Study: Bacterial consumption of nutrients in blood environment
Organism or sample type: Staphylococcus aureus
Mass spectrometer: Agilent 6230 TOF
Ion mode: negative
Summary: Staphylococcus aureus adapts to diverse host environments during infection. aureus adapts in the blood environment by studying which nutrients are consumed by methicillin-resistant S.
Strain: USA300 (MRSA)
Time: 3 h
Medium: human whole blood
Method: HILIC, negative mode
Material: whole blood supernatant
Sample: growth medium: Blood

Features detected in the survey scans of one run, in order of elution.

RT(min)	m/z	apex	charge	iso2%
2.67	820.018	1.9e4	-	-
2.67	716.985	1.8e4	-	-
2.67	744.021	1.5e4	-	-
2.67	814.964	1.4e4	-	-
2.67	79.957	1.3e4	-	-
2.67	847.056	1.2e4	-	-
2.67	939.979	1.1e4	-	-
2.67	749.081	9.9e3	-	-
2.67	396.020	8.9e3	-	-
2.67	869.034	8.9e3	-	-
2.67	640.987	8.6e3	-	-
2.67	348.999	8.5e3	-	-
2.67	286.985	7.8e3	-	-
2.67	863.980	7.7e3	-	-
2.67	945.034	7.7e3	-	-
2.67	961.963	7.6e3	-	-
2.67	465.198	7.1e3	-	-
2.67	670.311	7.0e3	-	-
2.69	422.165	1.7e4	-	-
2.69	521.030	1.3e4	-	-
2.69	591.141	9.4e3	-	-
2.69	235.992	8.4e3	-	-
2.69	445.978	8.1e3	-	-
2.70	225.058	2.4e4	-	-
2.70	368.980	2.1e4	-	-
2.70	1053.876	1.6e4	1	-
2.70	467.135	1.2e4	-	-
2.70	577.284	9.4e3	-	-
2.70	515.972	9.1e3	-	-
2.70	738.967	8.8e3	-	-
2.70	766.001	6.4e3	-	-
2.72	466.956	2.6e4	-	-
2.72	613.951	1.2e4	-	-
2.72	181.966	1.1e4	-	-
2.72	277.035	9.8e3	-	-
2.72	138.858	8.0e3	-	-
2.72	836.945	7.8e3	-	-
2.72	390.957	6.7e3	-	-
2.72	138.885	6.1e3	-	-
2.74	243.965	2.6e4	-	-
2.74	505.241	1.5e4	-	-
2.74	586.915	1.3e4	-	-
2.74	264.935	1.3e4	-	-
2.74	488.940	1.0e4	-	-
2.74	304.993	1.0e4	-	-
2.74	216.036	8.1e3	-	-
2.75	476.275	2.5e4	-	-
2.75	341.942	2.2e4	-	-
2.75	639.298	2.1e4	1	-
2.75	684.893	1.0e4	-	-
2.75	493.214	8.9e3	-	-
2.75	562.276	6.4e3	-	-
2.77	439.087	3.4e4	1	-
2.77	653.292	2.7e4	1	-
2.77	537.897	1.7e4	-	-
2.77	461.901	1.2e4	-	-
2.77	559.878	1.1e4	-	-
2.77	363.112	1.1e4	-	-
2.77	483.168	1.1e4	-	-
2.77	268.988	9.2e3	-	-
2.77	481.167	9.1e3	-	-
2.77	519.190	8.7e3	-	-
2.77	479.189	8.5e3	-	-
2.77	551.253	7.1e3	-	-
2.77	495.182	6.8e3	-	-
2.77	504.169	6.1e3	-	-
2.77	648.270	6.1e3	-	-
2.79	390.870	1.5e4	1	-
2.79	657.858	1.1e4	-	-
2.79	471.137	7.9e3	-	-
2.79	265.036	7.5e3	-	-
2.79	363.930	7.1e3	-	-
2.79	367.113	7.1e3	-	-
2.79	323.163	6.7e3	-	-
2.80	299.149	1.4e4	-	-
2.80	502.153	1.3e4	-	-
2.80	521.213	1.1e4	-	-
2.80	542.156	9.7e3	-	-
2.80	507.212	8.5e3	-	-
2.80	533.209	7.3e3	-	-
2.80	635.056	7.0e3	-	-
2.80	283.133	6.8e3	-	-
2.80	72.993	6.5e3	-	-
2.82	314.904	2.5e4	-	-
2.82	485.141	1.1e4	-	-
2.82	630.817	1.1e4	-	-
2.82	180.839	9.2e3	-	-
2.82	84.976	8.9e3	-	-
2.82	272.920	8.4e3	-	-
2.82	309.152	8.1e3	-	-
2.82	997.638	7.9e3	-	-
2.82	497.187	7.3e3	-	-
2.82	770.362	7.3e3	-	-
2.82	431.207	6.8e3	-	-
2.82	317.026	6.5e3	-	-
2.84	434.863	1.4e4	-	-
2.84	652.798	1.1e4	-	-
2.84	534.255	1.0e4	-	-
2.84	641.292	9.9e3	-	-
2.84	265.041	8.5e3	-	-
